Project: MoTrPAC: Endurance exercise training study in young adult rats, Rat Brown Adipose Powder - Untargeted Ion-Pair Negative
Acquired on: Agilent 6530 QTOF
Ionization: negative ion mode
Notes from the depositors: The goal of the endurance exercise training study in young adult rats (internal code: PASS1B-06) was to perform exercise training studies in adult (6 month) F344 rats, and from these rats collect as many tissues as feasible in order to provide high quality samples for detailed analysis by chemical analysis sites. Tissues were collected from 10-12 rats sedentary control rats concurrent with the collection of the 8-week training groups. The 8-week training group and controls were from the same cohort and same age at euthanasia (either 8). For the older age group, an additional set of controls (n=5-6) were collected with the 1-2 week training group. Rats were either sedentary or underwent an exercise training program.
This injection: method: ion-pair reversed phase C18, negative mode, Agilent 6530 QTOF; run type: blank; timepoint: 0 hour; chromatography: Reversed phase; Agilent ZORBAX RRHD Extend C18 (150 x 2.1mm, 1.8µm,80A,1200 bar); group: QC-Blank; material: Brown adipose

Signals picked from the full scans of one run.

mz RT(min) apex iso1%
112.986 11.26 2.5e3 -
377.190 11.26 1.6e3 -
427.186 11.26 1.5e3 -
1166.696 11.28 4.6e3 17
125.983 11.28 3.2e3 -
186.982 11.28 1.5e3 -
209.006 11.30 2.0e3 -
207.010 11.30 1.7e3 -
1160.680 11.31 2.0e3 -
1038.019 11.33 3.2e3 -
1075.700 11.33 2.7e3 -
868.063 11.35 3.2e3 -
1122.996 11.35 2.9e3 -
826.017 11.35 2.0e3 29
395.882 11.36 4.2e3 -
565.838 11.36 3.7e3 -
310.904 11.38 2.9e3 -
953.041 11.38 2.8e3 -
644.091 11.38 1.5e3 -
565.132 11.40 1.5e3 -
692.127 11.43 2.1e3 -
339.302 11.45 3.2e3 32
607.149 11.45 2.0e3 -
777.103 11.45 1.9e3 -
947.058 11.45 1.6e3 -
1117.010 11.45 1.5e3 -
415.213 11.46 3.5e3 29
491.200 11.48 1.7e3 -
156.103 11.48 1.6e3 -
369.240 11.53 3.8e3 32
967.056 11.53 3.8e3 22
1137.013 11.53 2.7e3 25
627.146 11.53 2.5e3 -
712.125 11.55 3.7e3 23
797.103 11.55 3.6e3 21
1052.034 11.55 3.0e3 23
162.999 11.55 1.7e3 -
241.010 11.60 1.8e3 -
343.261 11.66 3.0e3 -
357.312 11.73 4.7e3 29
380.033 11.73 1.6e3 -
485.334 11.76 3.6e3 -
399.014 11.80 1.7e3 -
1080.173 11.80 1.6e3 -
387.026 11.81 1.6e3 -
259.001 11.83 2.6e3 -
62.991 11.83 2.2e3 -
1166.697 11.91 4.7e3 10
180.990 11.91 3.0e3 -
276.992 11.95 1.8e3 -
343.260 11.96 4.6e3 35
509.190 11.98 2.3e3 -
1122.997 11.98 2.3e3 -
358.316 11.98 1.9e3 -
357.312 12.00 3.9e3 -
62.987 12.01 2.2e3 -
211.136 12.05 1.8e3 -
1075.702 12.06 3.8e3 -
990.725 12.06 3.6e3 -
1160.678 12.06 2.7e3 -
305.023 12.06 2.4e3 -
143.992 12.08 4.4e3 -
545.019 12.08 1.9e3 -
538.999 12.10 3.8e3 -
468.962 12.10 2.6e3 -
1069.684 12.10 2.2e3 -
547.991 12.10 1.8e3 -
343.968 12.10 1.6e3 -
423.003 12.10 1.6e3 -
341.000 12.10 1.5e3 -
456.996 12.11 4.3e3 28
465.988 12.11 4.1e3 -
380.941 12.11 3.1e3 -
984.708 12.11 3.0e3 -
386.958 12.11 2.5e3 -
541.974 12.11 2.5e3 -
462.945 12.11 2.2e3 -
471.937 12.11 2.1e3 -
498.987 12.11 2.0e3 -
477.941 12.11 1.5e3 -
304.956 12.11 1.5e3 -
644.797 12.13 4.7e3 -
729.775 12.13 4.1e3 -
459.970 12.13 3.6e3 -
474.843 12.13 3.5e3 -
544.948 12.13 2.4e3 -
644.091 12.13 2.4e3 29
236.972 12.13 2.3e3 -
392.972 12.13 1.8e3 -
583.963 12.13 1.7e3 -
676.051 12.13 1.6e3 -
378.983 12.13 1.5e3 -
621.004 12.13 1.5e3 -
550.964 12.13 1.5e3 -
501.962 12.13 1.5e3 -
559.821 12.15 4.6e3 -
234.977 12.15 4.2e3 -
808.029 12.15 3.3e3 27
723.052 12.15 2.4e3 -
723.759 12.15 2.4e3 -
240.926 12.15 2.2e3 -
245.895 12.15 2.0e3 -
395.939 12.15 1.9e3 -
419.017 12.15 1.7e3 38
316.979 12.15 1.7e3 -
173.013 12.15 1.5e3 -
814.753 12.16 4.4e3 -
417.021 12.16 1.9e3 -
319.954 12.16 1.7e3 -
978.690 12.16 1.6e3 -
808.736 12.16 1.6e3 -
243.901 12.18 4.4e3 -
389.865 12.18 2.2e3 -
692.091 12.20 1.8e3 -
899.022 12.20 1.7e3 -
237.951 12.21 2.2e3 -
398.983 12.21 1.7e3 -
899.730 12.23 2.8e3 -
424.051 12.23 2.1e3 -
723.134 12.23 1.7e3 -
119.036 12.25 2.1e3 -
242.141 12.25 1.9e3 -
893.088 12.25 1.7e3 -
808.110 12.25 1.5e3 -
389.242 12.26 4.7e3 21
1154.662 12.26 1.9e3 -
383.292 12.28 1.6e3 -
427.355 12.30 2.1e3 -
262.980 12.30 1.7e3 -
947.024 12.30 1.6e3 -
192.991 12.30 1.5e3 -
905.747 12.31 4.7e3 -
386.231 12.31 2.9e3 -
1160.678 12.31 2.8e3 -
218.988 12.31 1.5e3 -
380.281 12.33 1.9e3 -
343.260 12.36 2.9e3 32
295.128 12.36 1.5e3 -
1075.701 12.38 3.6e3 -
990.725 12.38 3.6e3 -
311.123 12.38 3.2e3 -
410.052 12.38 3.0e3 -
405.082 12.38 2.4e3 -
226.145 12.38 2.3e3 -
291.009 12.38 2.0e3 -
463.024 12.40 1.7e3 -
383.012 12.40 1.6e3 -
355.020 12.40 1.6e3 -
1173.042 12.45 2.1e3 -
459.029 12.45 1.5e3 -
1009.103 12.46 3.7e3 40
839.148 12.46 2.7e3 26
1179.059 12.46 2.3e3 -
549.009 12.46 1.5e3 -
443.019 12.46 1.5e3 -
1094.082 12.48 3.0e3 -
748.154 12.48 2.5e3 -
918.109 12.48 2.4e3 -
1003.087 12.48 2.3e3 -
833.132 12.48 2.3e3 -
1088.063 12.48 2.0e3 -
100.934 12.50 3.8e3 -
309.000 12.50 2.0e3 -
391.004 12.51 2.0e3 -
433.011 12.51 1.6e3 -
248.996 12.51 1.6e3 -
395.149 12.55 2.4e3 -
305.023 12.55 1.8e3 -
254.986 12.56 1.9e3 -
455.020 12.56 1.6e3 -
230.988 12.58 2.0e3 -
481.016 12.58 1.9e3 -
294.985 12.60 3.1e3 -
483.021 12.60 2.1e3 46
447.024 12.60 2.1e3 -
471.024 12.60 1.8e3 -
591.030 12.61 2.1e3 -
453.025 12.61 1.8e3 -
413.016 12.61 1.5e3 -
727.021 12.61 1.5e3 -
607.025 12.63 1.9e3 -
499.016 12.64 2.3e3 -
558.032 12.64 1.6e3 -
653.025 12.64 1.5e3 -
484.376 12.66 3.0e3 -
535.028 12.66 2.1e3 -
523.030 12.66 2.0e3 -
526.036 12.66 1.6e3 -
449.015 12.66 1.6e3 -
489.025 12.66 1.5e3 -
454.050 12.68 3.8e3 -
585.027 12.68 1.9e3 -
521.034 12.68 1.8e3 -
411.011 12.68 1.5e3 -
351.004 12.68 1.5e3 -
415.013 12.68 1.5e3 -
503.032 12.69 1.7e3 -
501.028 12.71 2.6e3 -
625.026 12.71 2.0e3 -
385.013 12.71 1.8e3 -
